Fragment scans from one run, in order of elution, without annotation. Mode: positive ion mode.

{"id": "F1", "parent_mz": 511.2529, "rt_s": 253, "peak_list": {"89.0612": 12,"117.0936": 9,"133.0871": 34,"176.1652": 10,"179.1160": 11,"191.1429": 10,"193.1328": 9,"238.1168": 9,"267.1202": 16,"419.7543": 10,"422.1801": 9,"508.3105": 14,"509.2827": 34,"511.2506": 100}}

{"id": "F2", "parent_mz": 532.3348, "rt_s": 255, "peak_list": {"85.0684": 48,"115.0777": 39,"125.0580": 41,"133.0853": 100,"177.1127": 42,"199.1316": 35,"231.1240": 35,"303.1551": 35,"377.1899": 36,"481.3064": 37,"495.2542": 40,"529.2715": 49,"529.3223": 58,"530.2841": 51}}

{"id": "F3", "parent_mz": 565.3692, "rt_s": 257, "peak_list": {"87.0458": 11,"103.0750": 14,"133.0854": 22,"166.0850": 12,"223.1338": 14,"261.1349": 12,"267.1209": 13,"330.1783": 13,"393.2127": 16,"413.7069": 12,"514.2755": 12,"562.3349": 23,"563.2787": 34,"563.3525": 100}}

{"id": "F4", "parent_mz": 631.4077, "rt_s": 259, "peak_list": {"133.0863": 67,"141.0935": 38,"173.0918": 34,"175.1300": 54,"184.1209": 36,"191.1319": 53,"309.1600": 37,"475.2682": 47,"610.9510": 36,"613.3286": 37,"628.3495": 90,"628.8727": 43,"629.2573": 65,"629.3199": 100}}

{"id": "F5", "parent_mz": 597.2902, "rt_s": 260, "peak_list": {"89.0591": 23,"103.0782": 16,"159.0880": 13,"221.1418": 12,"233.0715": 14,"235.1512": 15,"351.1764": 12,"351.2291": 12,"577.3253": 21,"594.3307": 57,"594.8455": 28,"595.2355": 14,"595.3452": 51,"597.2896": 100}}

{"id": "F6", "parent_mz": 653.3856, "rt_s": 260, "peak_list": {"115.0772": 13,"125.0942": 15,"163.0734": 14,"173.0964": 15,"177.0992": 15,"329.1356": 15,"353.2335": 15,"377.2025": 16,"412.1286": 13,"650.3223": 15,"650.3827": 41,"651.3124": 49,"651.3696": 79,"653.3850": 100}}

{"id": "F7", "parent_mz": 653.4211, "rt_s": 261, "peak_list": {"133.0801": 30,"147.1014": 32,"177.1103": 34,"227.1289": 30,"287.1874": 28,"321.2039": 28,"393.1803": 28,"633.3731": 35,"650.3628": 30,"650.4059": 41,"650.8945": 29,"651.2997": 60,"651.3768": 100,"651.4210": 68}}

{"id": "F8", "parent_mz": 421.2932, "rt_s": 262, "peak_list": {"89.0577": 7,"133.0837": 6,"153.0503": 6,"173.1119": 9,"249.1043": 7,"254.0941": 7,"349.1511": 8,"367.1264": 7,"374.2797": 7,"383.2378": 9,"389.2559": 6,"403.2849": 10,"419.2431": 38,"421.2924": 100}}

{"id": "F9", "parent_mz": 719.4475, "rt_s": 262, "peak_list": {"133.0891": 38,"147.0681": 22,"173.1189": 38,"180.1039": 26,"197.1341": 22,"335.1082": 24,"483.3034": 22,"558.7200": 25,"683.3655": 28,"716.3421": 22,"716.4081": 38,"716.9556": 50,"717.3569": 39,"717.4218": 100}}

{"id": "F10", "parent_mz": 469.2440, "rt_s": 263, "peak_list": {"113.0719": 12,"133.0871": 15,"139.1116": 12,"167.1060": 12,"173.0942": 17,"221.1369": 12,"367.2135": 17,"435.2672": 12,"451.2397": 15,"466.2503": 20,"466.2948": 12,"467.2198": 26,"467.2645": 44,"469.2385": 100}}

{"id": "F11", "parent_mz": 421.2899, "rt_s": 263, "peak_list": {"168.1084": 7,"181.1255": 9,"225.0813": 8,"233.7870": 7,"268.1417": 7,"285.1819": 8,"309.1853": 7,"332.6510": 7,"333.1916": 6,"361.2325": 9,"403.2847": 14,"407.1795": 7,"419.2279": 30,"421.2910": 100}}

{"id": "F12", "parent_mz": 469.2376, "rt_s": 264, "peak_list": {"89.0589": 9,"101.0574": 7,"161.0623": 7,"179.1083": 7,"267.1443": 9,"279.1847": 12,"384.2609": 8,"419.2708": 7,"435.2769": 9,"451.2632": 8,"451.3066": 7,"466.2513": 9,"467.2600": 20,"469.2405": 100}}

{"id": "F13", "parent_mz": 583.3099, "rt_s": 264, "peak_list": {"89.0616": 29,"97.0640": 16,"125.0982": 20,"133.0881": 33,"259.0862": 14,"265.1710": 12,"287.0150": 27,"310.1895": 13,"316.1258": 13,"580.3129": 19,"580.3539": 31,"581.2564": 53,"581.3387": 29,"583.3020": 100}}

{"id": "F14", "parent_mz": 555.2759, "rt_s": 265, "peak_list": {"89.0584": 26,"153.0965": 27,"183.0979": 12,"184.0747": 47,"185.0785": 12,"209.1551": 14,"213.1141": 13,"235.1642": 16,"335.1758": 15,"395.2059": 12,"552.3426": 27,"553.2669": 40,"553.3297": 37,"555.2793": 100}}

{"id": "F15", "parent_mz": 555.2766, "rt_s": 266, "peak_list": {"89.0594": 13,"127.0762": 10,"133.0632": 12,"133.0873": 12,"153.0932": 9,"173.1178": 11,"285.6841": 10,"322.1722": 8,"552.2745": 8,"552.3624": 16,"553.2363": 9,"553.3010": 23,"553.3597": 10,"555.2797": 100}}

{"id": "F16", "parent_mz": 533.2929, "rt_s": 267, "peak_list": {"133.0814": 25,"173.0938": 26,"177.1118": 33,"202.1180": 24,"213.1064": 28,"221.1367": 27,"359.2098": 31,"373.2284": 26,"387.2388": 25,"401.2160": 35,"497.2872": 28,"515.2908": 60,"531.2927": 100,"531.6482": 53}}

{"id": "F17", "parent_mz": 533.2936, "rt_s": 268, "peak_list": {"133.0844": 44,"143.0690": 29,"143.1049": 31,"151.1109": 23,"227.1278": 35,"345.1909": 30,"369.2305": 62,"375.2046": 23,"401.2206": 34,"419.2502": 33,"495.3156": 23,"515.2733": 32,"517.2876": 35,"531.2869": 100}}

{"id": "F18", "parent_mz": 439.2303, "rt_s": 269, "peak_list": {"149.0964": 9,"153.0475": 9,"183.0390": 9,"200.1040": 10,"203.1227": 10,"246.1495": 14,"257.1386": 9,"285.0266": 11,"359.7014": 11,"409.1935": 8,"418.9197": 9,"436.2658": 14,"437.2824": 9,"439.2308": 100}}

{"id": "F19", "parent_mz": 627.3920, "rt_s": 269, "peak_list": {"89.0625": 20,"97.0639": 13,"103.0764": 13,"115.0730": 28,"133.0854": 25,"175.0734": 13,"197.1265": 13,"495.2764": 14,"542.0173": 15,"623.0276": 16,"624.0329": 100,"624.3589": 22,"625.2868": 87,"625.3430": 38}}

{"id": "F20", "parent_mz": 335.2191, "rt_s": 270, "peak_list": {"151.1140": 5,"153.1084": 6,"160.0894": 7,"167.1066": 6,"212.0828": 7,"271.1729": 7,"274.2046": 6,"283.1673": 6,"285.0717": 7,"297.1907": 6,"298.6729": 6,"299.2174": 6,"333.2092": 6,"335.2170": 100}}

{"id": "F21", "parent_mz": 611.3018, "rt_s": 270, "peak_list": {"89.0584": 7,"102.0686": 11,"123.1140": 6,"133.0854": 10,"177.1090": 6,"227.1263": 11,"253.1229": 7,"287.1137": 7,"437.2125": 7,"609.2456": 8,"609.2850": 9,"609.3299": 27,"609.3660": 19,"611.3046": 100}}

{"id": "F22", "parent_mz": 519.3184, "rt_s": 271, "peak_list": {"133.0867": 21,"146.0928": 17,"151.0845": 16,"165.0455": 15,"317.1692": 16,"345.2325": 16,"359.2086": 25,"373.2114": 15,"387.2371": 22,"483.2884": 18,"501.3000": 31,"516.2823": 19,"517.3050": 59,"519.3234": 100}}

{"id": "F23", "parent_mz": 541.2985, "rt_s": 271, "peak_list": {"89.0603": 11,"127.0730": 13,"133.0830": 12,"173.0849": 14,"177.1086": 13,"178.1097": 18,"186.1213": 10,"220.1376": 13,"387.2424": 15,"507.3040": 16,"523.3247": 12,"524.6135": 12,"539.2872": 29,"541.2964": 100}}

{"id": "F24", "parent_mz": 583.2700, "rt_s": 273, "peak_list": {"80.0550": 10,"89.0584": 13,"115.0746": 10,"133.0894": 22,"135.0827": 10,"217.1139": 11,"438.2627": 11,"565.3132": 10,"579.8538": 12,"580.0144": 15,"580.3557": 31,"581.2557": 16,"581.3234": 15,"583.2698": 100}}

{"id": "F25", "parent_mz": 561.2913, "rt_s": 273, "peak_list": {"102.0690": 32,"117.0901": 31,"133.0839": 70,"177.1127": 76,"213.1154": 44,"227.1278": 63,"373.1780": 31,"387.2036": 37,"397.2194": 32,"401.2151": 46,"525.2749": 100,"543.2833": 57,"559.3307": 82,"561.2965": 70}}

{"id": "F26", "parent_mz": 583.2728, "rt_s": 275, "peak_list": {"115.0792": 6,"133.0869": 12,"177.1073": 7,"203.1429": 6,"213.1360": 7,"221.1381": 7,"437.2108": 6,"563.3401": 7,"580.0068": 6,"580.3435": 24,"580.6738": 8,"581.2770": 10,"581.3574": 7,"583.2756": 100}}

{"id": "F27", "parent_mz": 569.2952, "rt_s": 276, "peak_list": {"87.0423": 8,"89.0599": 19,"115.0744": 8,"133.0854": 8,"166.0923": 9,"213.1130": 6,"235.1325": 6,"295.1382": 8,"343.1928": 6,"566.3171": 6,"566.3655": 8,"567.3089": 18,"567.3499": 12,"569.2922": 100}}

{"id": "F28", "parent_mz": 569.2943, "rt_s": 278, "peak_list": {"89.0579": 6,"99.0822": 3,"115.0803": 4,"133.0875": 5,"177.1126": 7,"377.2169": 4,"381.1981": 3,"395.2029": 6,"409.1842": 5,"409.2185": 4,"415.2347": 5,"566.3561": 5,"567.3030": 11,"569.2915": 100}}

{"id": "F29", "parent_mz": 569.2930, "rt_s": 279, "peak_list": {"113.0465": 5,"115.0781": 6,"125.0917": 5,"133.0854": 12,"171.0975": 5,"229.0864": 8,"333.2042": 6,"381.1933": 6,"409.1836": 7,"409.2199": 9,"409.2650": 6,"566.3064": 8,"567.3203": 21,"569.2924": 100}}

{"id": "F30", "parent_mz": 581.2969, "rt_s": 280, "peak_list": {"89.0598": 30,"99.0842": 12,"115.0775": 10,"177.1049": 14,"227.0642": 9,"239.1291": 10,"363.2123": 10,"392.2520": 11,"393.1922": 11,"578.2993": 16,"578.3264": 17,"579.2846": 29,"579.3312": 52,"581.2963": 100}}
